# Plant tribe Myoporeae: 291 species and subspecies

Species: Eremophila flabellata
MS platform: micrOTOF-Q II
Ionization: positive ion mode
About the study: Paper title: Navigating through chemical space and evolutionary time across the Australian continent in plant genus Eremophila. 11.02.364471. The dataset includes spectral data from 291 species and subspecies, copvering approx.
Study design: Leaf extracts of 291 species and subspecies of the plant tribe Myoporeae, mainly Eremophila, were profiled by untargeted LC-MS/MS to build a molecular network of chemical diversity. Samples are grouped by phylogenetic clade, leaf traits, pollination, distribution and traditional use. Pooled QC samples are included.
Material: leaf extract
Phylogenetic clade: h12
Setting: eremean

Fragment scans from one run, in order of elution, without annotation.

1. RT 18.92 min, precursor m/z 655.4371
SHORT: [146.107, 161.130, 185.133, 271.206, 285.214, 297.177, 304.230, 313.206, 619.434]
MEDIUM: [119.088, 145.103, 159.117, 187.146, 199.145, 227.178, 255.210, 265.194, 273.222, 283.200, 284.204, 289.213, 299.197, 300.205, 302.215, 303.230, 319.226, 601.435]
TALL: [301.213]

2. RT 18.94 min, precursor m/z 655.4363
SHORT: [119.085, 161.131, 173.131, 185.130, 187.144, 199.147, 209.143, 227.144, 245.153, 255.208, 273.216, 281.192, 300.203, 304.237, 313.214, 319.226, 602.429, 619.427]
MEDIUM: [145.100, 159.117, 265.194, 283.207, 284.204, 299.199, 302.218, 303.230, 601.419]
TALL: [301.214]

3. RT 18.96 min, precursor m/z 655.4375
SHORT: [105.071, 119.085, 161.132, 173.129, 185.132, 187.148, 199.148, 227.143, 245.153, 255.208, 273.220, 281.187, 284.205, 289.211, 300.203, 304.236, 313.216, 319.224, 602.431]
MEDIUM: [145.100, 159.115, 265.195, 283.205, 299.199, 302.219, 303.227, 601.419]
TALL: [301.215]

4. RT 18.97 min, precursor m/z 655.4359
SHORT: [119.085, 161.130, 173.133, 183.117, 185.130, 187.147, 209.136, 213.161, 245.151, 255.208, 273.221, 281.186, 284.207, 289.216, 300.205, 313.215, 319.221, 602.426, 619.431]
MEDIUM: [145.101, 159.115, 265.194, 283.204, 299.199, 302.218, 303.228, 601.423]
TALL: [301.214]

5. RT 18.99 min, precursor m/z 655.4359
SHORT: [119.085, 161.130, 173.132, 183.115, 185.132, 187.146, 199.147, 213.160, 255.208, 273.220, 281.188, 284.207, 300.203, 313.213, 319.226, 602.425, 619.430]
MEDIUM: [145.099, 159.116, 265.193, 283.204, 299.200, 302.217, 303.230, 601.422]
TALL: [301.214]

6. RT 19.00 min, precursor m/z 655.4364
SHORT: [95.085, 173.131, 183.115, 185.131, 187.146, 199.147, 209.133, 227.144, 255.210, 273.217, 281.186, 284.206, 289.215, 300.202, 313.216, 319.223, 602.424, 619.432]
MEDIUM: [119.084, 145.100, 159.116, 265.194, 283.205, 299.200, 302.218, 303.229, 601.418]
TALL: [301.215]

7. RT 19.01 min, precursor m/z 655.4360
SHORT: [119.085, 160.118, 161.131, 173.132, 183.116, 185.131, 187.147, 199.147, 209.138, 227.142, 255.208, 273.220, 281.190, 284.205, 289.214, 300.202, 319.224, 602.426, 619.430]
MEDIUM: [145.101, 159.116, 265.193, 283.204, 299.198, 302.218, 303.230, 601.426]
TALL: [301.214]

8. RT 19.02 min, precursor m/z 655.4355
SHORT: [105.070, 119.083, 161.131, 173.132, 183.117, 185.132, 187.147, 199.148, 227.144, 245.150, 255.208, 273.218, 281.189, 284.208, 300.202, 313.214, 319.225, 602.427, 619.427]
MEDIUM: [145.101, 159.115, 265.193, 283.205, 299.200, 302.218, 303.228, 601.421]
TALL: [301.215]

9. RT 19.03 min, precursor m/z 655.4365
SHORT: [119.085, 161.131, 173.132, 185.133, 187.148, 199.148, 227.144, 245.150, 255.209, 273.216, 281.189, 284.207, 300.205, 313.215, 319.225, 602.431, 619.431]
MEDIUM: [145.100, 159.116, 265.192, 283.204, 299.200, 302.218, 303.229, 601.420]
TALL: [301.215]

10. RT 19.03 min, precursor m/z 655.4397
SHORT: [81.070, 119.084, 161.132, 173.131, 185.132, 187.147, 199.149, 209.145, 227.142, 245.152, 255.208, 273.220, 281.189, 284.207, 289.213, 304.234, 319.224, 602.429, 619.430]
MEDIUM: [145.101, 159.116, 265.194, 283.205, 299.200, 302.219, 303.230, 601.423]
TALL: [301.214]

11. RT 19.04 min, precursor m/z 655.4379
SHORT: [131.086, 161.130, 173.131, 185.133, 187.146, 199.146, 209.134, 245.150, 255.209, 266.196, 273.222, 281.189, 284.208, 289.210, 304.231, 313.213, 602.421, 619.429]
MEDIUM: [119.084, 145.100, 159.116, 265.192, 283.203, 299.198, 302.219, 303.230, 601.424]
TALL: [301.214]

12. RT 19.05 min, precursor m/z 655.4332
SHORT: [131.086, 160.118, 173.131, 183.115, 185.131, 187.147, 199.147, 209.134, 227.146, 227.171, 245.149, 273.219, 284.210, 304.232, 319.225, 602.424, 619.427]
MEDIUM: [119.084, 145.100, 159.116, 255.209, 265.194, 283.203, 299.198, 302.218, 303.229, 601.428]
TALL: [301.214]

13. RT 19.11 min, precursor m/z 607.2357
TALL: [83.084, 95.083, 159.111, 165.079, 205.114, 243.152, 303.231, 377.313, 520.242, 547.223, 579.250]

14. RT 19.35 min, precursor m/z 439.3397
MEDIUM: [93.070, 97.100, 111.080, 121.103, 135.115, 138.137, 151.150, 163.145, 173.135, 175.148, 177.159, 179.182, 199.142, 201.170, 213.166, 215.182, 243.218, 259.165, 261.183, 269.217, 393.354, 393.419, 394.362]
TALL: [81.068, 95.085, 109.100, 123.115, 137.132]

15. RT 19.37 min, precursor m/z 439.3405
MEDIUM: [109.100, 121.105, 135.118, 138.134, 149.135, 151.147, 171.112, 173.131, 175.149, 179.181, 187.146, 191.179, 201.158, 205.195, 213.163, 215.177, 245.151, 255.214, 259.173, 269.232, 393.342, 393.402, 394.345, 439.346]
TALL: [81.071, 95.085, 123.116, 137.131]

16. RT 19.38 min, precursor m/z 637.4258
MEDIUM: [101.084, 109.098, 125.097, 131.086, 141.087, 143.093, 145.096, 151.175, 159.116, 201.125, 213.160, 227.152, 233.152, 255.205, 259.216, 265.192, 279.181, 281.184, 283.202, 299.195, 300.201, 303.229, 304.239, 317.215, 319.252, 637.432]
TALL: [301.215, 302.217]

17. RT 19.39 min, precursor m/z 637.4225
MEDIUM: [119.117, 131.084, 141.086, 145.103, 173.133, 245.151, 245.208, 249.864, 253.186, 255.208, 257.148, 265.192, 268.211, 281.198, 281.322, 283.200, 285.175, 299.198, 302.217, 303.223, 315.185, 317.208, 319.224, 407.230, 411.914, 619.445]
TALL: [159.113, 301.214]

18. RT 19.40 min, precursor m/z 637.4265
SHORT: [157.116, 173.161, 185.131, 187.152, 304.375, 319.216, 319.330, 587.792, 601.433]
MEDIUM: [95.087, 131.084, 141.092, 143.102, 145.100, 159.117, 171.120, 173.129, 199.145, 213.163, 265.214, 281.193, 283.197, 283.264, 287.249, 299.199, 302.216, 303.239]
TALL: [301.216]

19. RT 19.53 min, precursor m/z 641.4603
MEDIUM: [81.068, 119.081, 145.098, 159.111, 160.118, 161.135, 185.133, 187.149, 189.163, 213.164, 255.211, 261.245, 283.202, 284.211, 285.218, 288.239, 290.267, 299.201, 300.210, 302.225, 303.229, 319.221, 587.438, 605.444]
TALL: [269.226, 287.236, 289.248, 301.217]

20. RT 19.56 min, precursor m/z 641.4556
MEDIUM: [99.078, 119.086, 145.100, 157.102, 173.134, 175.145, 185.132, 187.147, 189.165, 199.145, 213.166, 255.210, 265.192, 270.228, 273.215, 283.206, 285.216, 288.239, 289.249, 299.197, 302.217, 303.229, 587.447, 605.449]
TALL: [159.114, 269.223, 287.237, 301.216]

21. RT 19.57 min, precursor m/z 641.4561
MEDIUM: [85.064, 95.084, 105.068, 119.083, 145.101, 161.132, 185.131, 187.148, 189.164, 199.146, 213.159, 227.179, 255.206, 265.194, 273.221, 283.205, 285.224, 288.239, 289.247, 299.196, 302.220, 303.223, 313.217, 587.437]
TALL: [159.116, 269.224, 287.235, 301.214]

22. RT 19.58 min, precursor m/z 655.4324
SHORT: [201.125]
MEDIUM: [119.085, 145.104, 146.104, 159.116, 161.125, 173.127, 175.110, 199.147, 225.177, 255.212, 265.191, 273.221, 273.257, 281.189, 282.190, 283.202, 284.211, 287.188, 299.204, 300.195, 301.310, 302.218, 303.228, 319.228, 337.220, 601.429]
TALL: [301.217]

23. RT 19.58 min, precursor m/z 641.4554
MEDIUM: [85.065, 119.084, 145.101, 161.131, 173.133, 185.134, 187.152, 189.162, 199.144, 213.162, 227.179, 255.206, 265.196, 270.234, 283.203, 284.204, 285.214, 288.238, 289.250, 299.195, 302.219, 303.232, 319.225, 587.441]
TALL: [159.116, 269.224, 287.233, 301.216]

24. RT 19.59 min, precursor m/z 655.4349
SHORT: [81.068, 121.111, 161.132, 172.133, 185.142, 201.129, 223.146, 263.169, 273.236, 284.202, 289.227, 297.178, 303.216, 317.202]
MEDIUM: [119.083, 145.101, 159.117, 253.193, 265.186, 281.186, 282.191, 283.205, 299.196, 300.211, 302.219, 319.226, 601.462]
TALL: [301.215]

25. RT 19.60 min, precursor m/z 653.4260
SHORT: [105.070, 226.122, 255.196, 264.172, 315.186]
MEDIUM: [145.100, 157.102, 159.116, 161.128, 173.129, 185.130, 201.128, 253.207, 263.176, 265.196, 271.211, 273.218, 282.194, 283.201, 300.207, 302.217, 317.216, 319.222, 335.231, 601.429]
TALL: [281.188, 299.199, 301.217]

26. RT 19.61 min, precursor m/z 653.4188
SHORT: [117.061, 160.123, 254.207, 273.238, 284.210, 303.221, 619.425]
MEDIUM: [105.068, 145.103, 171.112, 173.139, 185.132, 199.149, 201.127, 253.192, 255.207, 263.179, 265.196, 282.191, 283.204, 300.200, 302.218, 317.208, 335.251]
TALL: [159.115, 281.188, 299.199, 301.213]

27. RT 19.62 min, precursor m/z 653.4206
SHORT: [161.132, 255.207, 287.195]
MEDIUM: [81.068, 119.085, 145.099, 159.117, 173.132, 185.135, 199.144, 201.124, 225.170, 253.193, 263.177, 265.195, 273.223, 282.194, 283.202, 297.181, 300.204, 302.217, 303.233, 317.207, 319.224, 335.216]
TALL: [281.188, 299.199, 301.214]

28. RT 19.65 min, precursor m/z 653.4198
SHORT: [161.129, 251.170]
MEDIUM: [119.085, 145.100, 173.134, 183.115, 185.129, 199.146, 201.125, 225.166, 253.195, 255.211, 263.177, 265.195, 271.201, 282.196, 283.206, 284.208, 300.202, 302.216, 303.221, 317.200, 319.223, 335.220]
TALL: [159.116, 281.191, 299.199, 301.213]

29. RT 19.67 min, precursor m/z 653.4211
SHORT: [255.202, 335.218]
MEDIUM: [95.085, 119.083, 145.102, 159.117, 161.134, 171.114, 173.128, 197.129, 201.127, 253.191, 263.180, 264.178, 265.190, 271.205, 273.211, 282.190, 283.202, 284.208, 300.202, 302.216, 317.209, 319.236, 617.407]
TALL: [281.189, 299.200, 301.213]

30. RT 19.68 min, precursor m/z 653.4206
SHORT: [185.135, 199.146, 254.197, 265.197, 313.205, 335.215]
MEDIUM: [119.086, 145.100, 159.118, 161.129, 187.152, 197.129, 201.122, 225.163, 253.195, 255.213, 263.174, 271.206, 273.226, 282.189, 283.210, 300.203, 302.221, 319.226, 617.429]
TALL: [281.188, 299.198, 301.215]

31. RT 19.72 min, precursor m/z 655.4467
MEDIUM: [85.067, 119.084, 145.102, 146.102, 157.099, 159.115, 160.119, 173.150, 185.131, 199.152, 201.127, 253.191, 255.207, 256.217, 265.192, 273.219, 281.186, 282.194, 284.214, 300.198, 302.218, 303.225, 319.223, 556.421, 619.520]
TALL: [283.205, 299.197, 301.215]

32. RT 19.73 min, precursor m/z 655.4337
MEDIUM: [109.103, 119.083, 127.109, 145.099, 157.099, 173.131, 183.115, 185.131, 187.150, 199.154, 253.192, 255.209, 256.208, 265.196, 273.217, 282.192, 300.207, 303.212, 319.216, 555.419, 601.418, 619.436]
TALL: [159.116, 281.190, 283.209, 299.201, 301.215, 302.223]

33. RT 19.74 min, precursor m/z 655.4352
MEDIUM: [109.100, 119.086, 145.101, 157.096, 161.129, 173.138, 183.116, 185.132, 201.124, 253.191, 255.208, 263.175, 265.193, 273.216, 282.191, 284.205, 300.199, 302.215, 303.229, 319.221, 555.406, 583.403, 601.407]
TALL: [159.114, 281.187, 283.204, 299.198, 301.213]

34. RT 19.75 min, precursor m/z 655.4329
MEDIUM: [109.100, 119.085, 145.098, 157.097, 173.133, 185.136, 187.147, 253.185, 255.205, 255.245, 265.195, 273.225, 282.191, 284.207, 285.211, 300.199, 302.227, 303.230, 319.227, 555.423, 556.421, 601.412, 618.409]
TALL: [159.117, 281.184, 283.202, 299.199, 301.214]

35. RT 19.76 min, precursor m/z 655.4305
MEDIUM: [119.082, 127.111, 173.129, 185.128, 201.122, 253.202, 255.211, 265.194, 273.214, 284.206, 300.202, 303.220, 317.211, 319.236, 555.410, 601.417, 602.421, 618.434, 619.423, 620.433]
TALL: [145.100, 159.116, 281.191, 282.186, 283.202, 299.199, 301.215, 302.216]

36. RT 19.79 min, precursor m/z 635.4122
MEDIUM: [119.084, 145.099, 159.120, 171.115, 173.125, 201.128, 209.143, 251.175, 253.193, 255.208, 263.176, 265.206, 282.190, 282.221, 283.201, 284.213, 297.176, 299.258, 300.200, 302.223, 303.252, 317.214, 319.226, 357.160, 617.447]
TALL: [281.184, 299.198, 301.215]

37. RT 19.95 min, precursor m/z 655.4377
SHORT: [191.120, 197.126, 200.164, 211.154, 229.195, 263.182, 573.483]
MEDIUM: [119.087, 145.099, 159.120, 161.130, 173.129, 185.130, 209.150, 245.177, 255.210, 265.191, 273.224, 281.199, 283.204, 299.190, 300.213, 302.223, 303.224, 317.221, 319.218, 601.417]
TALL: [301.213]

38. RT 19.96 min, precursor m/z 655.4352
SHORT: [160.116, 253.189, 281.185, 300.194, 600.430, 621.454]
MEDIUM: [95.086, 105.068, 119.086, 145.099, 159.116, 161.130, 173.129, 199.146, 255.209, 265.188, 273.220, 274.213, 283.204, 284.216, 299.192, 302.214, 303.221, 313.217, 317.209, 319.218, 619.419]
TALL: [301.214]

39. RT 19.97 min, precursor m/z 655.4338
SHORT: [146.109, 173.135, 187.146, 199.153, 209.144, 213.153, 245.150, 254.191, 300.196, 301.359, 318.211, 619.409]
MEDIUM: [109.099, 119.083, 145.096, 159.117, 183.119, 185.133, 255.206, 265.190, 273.220, 283.204, 299.194, 302.220, 303.225, 319.224, 601.420]
TALL: [301.215]

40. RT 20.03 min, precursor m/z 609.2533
TALL: [299.218, 560.200, 607.226]

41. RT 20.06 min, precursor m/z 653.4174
MEDIUM: [81.069, 135.116, 145.106, 159.114, 159.143, 160.124, 161.129, 183.105, 183.140, 244.139, 245.149, 252.172, 253.192, 263.208, 271.202, 273.218, 281.185, 283.215, 285.220, 287.198, 300.276, 302.212, 315.192, 317.217, 319.224, 333.199]
TALL: [299.200, 301.216]

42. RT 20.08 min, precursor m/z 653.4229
MEDIUM: [67.050, 145.098, 159.114, 161.127, 173.085, 185.131, 187.144, 213.120, 227.143, 244.170, 253.191, 255.218, 263.179, 265.201, 271.201, 281.193, 283.210, 284.206, 286.265, 287.183, 300.204, 302.223, 302.248, 317.220, 319.230, 321.191]
TALL: [299.204, 301.216]

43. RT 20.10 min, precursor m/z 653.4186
SHORT: [95.088, 157.117, 189.094, 221.139, 227.181, 243.136, 273.220, 318.197, 319.284]
MEDIUM: [119.085, 145.099, 159.115, 161.131, 173.128, 185.135, 225.118, 253.191, 255.213, 265.191, 281.188, 283.203, 300.196, 302.223, 315.197, 317.208, 319.224]
TALL: [299.198, 301.214]

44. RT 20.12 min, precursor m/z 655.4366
SHORT: [105.072, 119.086, 146.107, 160.117, 173.136, 227.146, 227.178, 245.155, 255.211, 266.200, 300.204, 303.222, 313.212, 601.408]
MEDIUM: [131.080, 145.102, 159.115, 161.130, 185.128, 209.136, 265.191, 273.217, 283.204, 284.211, 299.203, 302.219, 319.226]
TALL: [301.214]

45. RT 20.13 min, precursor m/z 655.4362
SHORT: [105.069, 160.117, 161.130, 173.132, 183.121, 185.133, 199.152, 209.131, 227.143, 245.153, 255.208, 273.219, 281.186, 284.209, 300.199, 303.221, 313.211, 319.226, 601.420, 619.432]
MEDIUM: [119.084, 145.101, 159.116, 265.194, 283.204, 299.199, 302.218]
TALL: [301.214]

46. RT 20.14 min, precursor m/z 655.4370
SHORT: [105.070, 131.084, 146.105, 160.118, 161.133, 173.132, 185.131, 209.148, 227.143, 245.153, 255.209, 263.163, 266.198, 273.217, 300.205, 303.221, 313.212, 319.224, 601.430]
MEDIUM: [119.085, 145.100, 159.116, 265.192, 283.203, 284.208, 299.201, 302.218]
TALL: [301.215]

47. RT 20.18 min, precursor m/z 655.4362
SHORT: [105.069, 160.119, 161.132, 173.131, 185.131, 199.143, 209.146, 255.209, 284.209, 303.225, 313.210, 319.223, 601.422]
MEDIUM: [119.084, 145.100, 159.116, 265.193, 273.218, 283.203, 299.199, 302.217]
TALL: [301.214]

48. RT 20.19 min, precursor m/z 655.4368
SHORT: [160.121, 161.130, 173.131, 185.133, 199.149, 209.144, 255.209, 273.220, 284.207, 300.201, 303.224, 313.218, 319.226, 601.426]
MEDIUM: [119.084, 145.101, 159.116, 265.193, 283.204, 299.199, 302.218]
TALL: [301.215]

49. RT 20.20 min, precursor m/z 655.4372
SHORT: [105.069, 160.120, 161.132, 173.132, 185.133, 199.147, 209.142, 255.211, 273.222, 284.209, 303.226, 313.214, 319.226, 601.420]
MEDIUM: [119.085, 145.100, 159.115, 265.193, 283.204, 299.201, 302.218]
TALL: [301.215]

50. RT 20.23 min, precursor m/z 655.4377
SHORT: [105.070, 160.121, 161.132, 173.132, 185.131, 199.148, 209.146, 255.210, 284.208, 303.224, 313.213, 319.227, 601.425]
MEDIUM: [119.085, 145.101, 159.116, 265.194, 273.220, 283.205, 299.199, 302.218]
TALL: [301.215]

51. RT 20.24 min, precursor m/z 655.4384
SHORT: [160.120, 161.132, 173.131, 185.132, 187.146, 199.147, 209.148, 245.153, 255.208, 263.167, 284.210, 303.224, 313.212, 319.227, 601.418]
MEDIUM: [119.085, 145.100, 159.116, 265.192, 273.220, 283.205, 299.199, 302.219]
TALL: [301.215]
